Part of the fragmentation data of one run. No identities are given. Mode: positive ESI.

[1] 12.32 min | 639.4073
strong (>30%): 639.406
medium (5-30%): 197.974 226.954 261.132 265.962 283.257 299.186 311.292 361.149 375.241 378.908 395.197 401.934 424.201 455.306 520.581 535.361 536.619 538.585 553.293 637.399 637.539

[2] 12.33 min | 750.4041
strong (>30%): 709.379 710.380 711.378
medium (5-30%): 226.950 243.944 265.960 683.431 685.438 693.350 694.353 712.380 713.372 746.841 747.849 748.857
weak (<5%): 320.875 325.063 430.915 441.257 522.224 523.278 750.404

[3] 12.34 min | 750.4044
strong (>30%): 709.378 710.380 711.379
medium (5-30%): 226.952 695.348 696.333 712.377 746.849 747.844 748.835
weak (<5%): 256.958 265.961 266.970 430.930 495.297 618.616 684.415 693.337 710.785 711.203 746.635 747.558

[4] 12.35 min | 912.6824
strong (>30%): 494.569 912.677
medium (5-30%): 177.030 191.181 198.969 202.132 226.952 265.961 294.937 301.176 401.927 430.913 466.534 495.568 592.489 609.286 610.249 840.503 908.769 909.578 910.568 910.670

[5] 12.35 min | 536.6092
strong (>30%): 536.612
medium (5-30%): 129.985 197.977 226.951 265.961 266.968 270.323 284.295 322.071 336.933 351.133 355.176 357.972 363.943 385.903 449.672 467.185 493.339 520.576 523.379 533.352 534.345

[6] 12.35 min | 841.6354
strong (>30%): 226.950 839.486 841.635
medium (5-30%): 158.963 265.967 280.259 362.926 430.911 432.944 498.902 566.888 581.238 583.253 584.251 634.868 635.877 702.863 770.836 771.479 837.481 838.483 839.677

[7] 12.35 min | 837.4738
strong (>30%): 226.950 362.927 566.891 837.472
medium (5-30%): 158.962 227.954 255.233 265.966 284.261 294.940 301.209 320.865 336.922 430.912 498.912 588.552 634.872 702.866 762.218 770.854 771.474 834.587

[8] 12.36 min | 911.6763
strong (>30%): 911.679
medium (5-30%): 158.961 226.952 265.963 430.915 466.532 494.574 589.698 840.493 907.480 908.703
weak (<5%): 198.984 242.924 256.232 256.917 310.276 362.927 605.877 847.693 864.467 908.663 908.750

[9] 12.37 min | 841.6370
strong (>30%): 226.950 841.638
medium (5-30%): 158.965 283.273 362.930 430.916 431.920 566.878 583.246 634.874 702.867 771.497 837.466 839.491 839.605
weak (<5%): 469.918 498.909 514.773 522.610 772.487 838.478 838.831

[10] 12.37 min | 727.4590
strong (>30%): 727.459
medium (5-30%): 129.059 159.972 207.214 226.952 294.951 511.248 657.370 664.452 685.430 686.438 724.519
weak (<5%): 129.994 229.108 271.083 346.176 350.202 381.342 513.243 646.370 693.047 723.496

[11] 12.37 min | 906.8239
strong (>30%): 226.951 255.230 362.925 430.911 498.896 702.878 903.565 904.570
medium (5-30%): 129.990 294.941 310.281 431.909 566.889 627.280 634.873 770.857 837.475 839.485 840.489 841.489 902.697 906.831

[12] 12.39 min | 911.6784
strong (>30%): 911.679
medium (5-30%): 226.955 265.956 466.525 494.554 840.488
weak (<5%): 122.098 158.969 227.955 270.989 292.967 309.272 362.933 430.912 443.878 495.566 639.475 839.480 845.749 907.469 908.664 909.486

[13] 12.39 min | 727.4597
strong (>30%): 727.458
medium (5-30%): 156.950 226.951 246.113 256.961 261.138 330.819 362.931 455.128 458.983 474.119 511.967 522.613 657.367 658.422 661.412 680.414 685.428 686.430 687.434 725.392 725.498

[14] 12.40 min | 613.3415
strong (>30%): 613.338
medium (5-30%): 180.054 227.955 285.312 309.953 311.926 355.067 359.069 362.933 400.795 430.198 449.110 474.123 508.546 521.586 522.586 609.551 610.628 610.873 611.262 611.429 611.475

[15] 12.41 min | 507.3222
strong (>30%): 437.234 507.323
medium (5-30%): 111.121 127.036 216.924 217.113 252.245 254.287 281.129 283.319 314.197 331.174 366.971 447.921 463.239 467.791 476.392 504.380 505.281 505.317 505.413 505.519

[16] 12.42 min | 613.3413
strong (>30%): 613.337
medium (5-30%): 122.098 158.964 209.040 226.949 241.038 280.295 361.138 362.941 412.906 433.889 447.905 506.564 521.580 541.365 554.587 565.556 570.984 609.663 610.407 611.341 611.668

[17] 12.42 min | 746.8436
strong (>30%): 709.380 710.383
medium (5-30%): 711.376
weak (<5%): 226.952 653.314 693.347 744.831 746.845

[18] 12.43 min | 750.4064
strong (>30%): 709.381 710.384 711.381
medium (5-30%): 712.382
weak (<5%): 653.314 654.318 693.349 694.352 695.350 713.387 746.847 747.858 748.856 750.408

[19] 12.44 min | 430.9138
strong (>30%): 226.951
medium (5-30%): 158.964 429.277 429.314
weak (<5%): 104.859 117.037 176.977 178.120 184.885 188.100 199.099 224.972 227.954 246.070 273.056 297.242 312.243 357.224 362.928 372.191 389.175 415.251

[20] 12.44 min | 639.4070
strong (>30%): 639.412
medium (5-30%): 122.099 226.951 232.977 265.961 282.306 283.265 287.212 309.271 328.222 379.177 419.220 430.909 431.914 495.464 513.298 519.371 522.596 550.635 569.319 635.632 637.409

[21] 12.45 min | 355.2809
strong (>30%): 355.282
medium (5-30%): 182.896 187.060 188.054 216.964 226.950 227.055 254.292 302.089 316.159 337.156 340.236 353.259

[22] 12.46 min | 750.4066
strong (>30%): 709.382 710.386 711.382
medium (5-30%): 712.383
weak (<5%): 693.348 694.347 695.348 713.386 746.848 750.408

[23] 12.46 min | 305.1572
strong (>30%): 305.158
medium (5-30%): 303.101 303.128
weak (<5%): 57.033 169.010 217.099 240.035 269.846 301.049

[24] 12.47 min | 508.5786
strong (>30%): 508.579
medium (5-30%): 140.963 142.060 146.068 158.963 186.086 236.242 243.122 254.146 256.258 281.764 282.319 382.222 398.175 425.142 437.238 438.233 441.297 463.244 464.536 465.384 505.328

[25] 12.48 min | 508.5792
strong (>30%): 508.582
medium (5-30%): 98.031 146.846 155.066 158.901 158.967 254.254 256.293 269.967 270.316 276.170 283.313 304.973 315.183 371.155 421.219 437.192 437.243 441.261 447.270 505.326 506.572

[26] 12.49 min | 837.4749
strong (>30%): 226.953 430.913 583.254 837.475
medium (5-30%): 158.963 173.077 227.954 270.987 362.932 432.813 466.532 498.902 566.888 581.249 584.255 634.878 702.872 703.876 711.366 770.855 771.486 835.463

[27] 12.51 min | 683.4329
strong (>30%): 683.435
medium (5-30%): 129.990 147.115 226.950 242.292 242.927 243.936 325.083 327.081 362.929 398.898 410.852 497.989 613.345 619.391 635.313 638.613 679.467 680.760 680.915 681.420 681.497

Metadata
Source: Cyanobacteria
MS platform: maXis
Preparation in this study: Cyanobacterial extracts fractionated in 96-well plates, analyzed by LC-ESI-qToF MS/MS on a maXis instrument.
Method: LC-ESI-qToF MS/MS, maXis
Dataset: Cyanobacteria
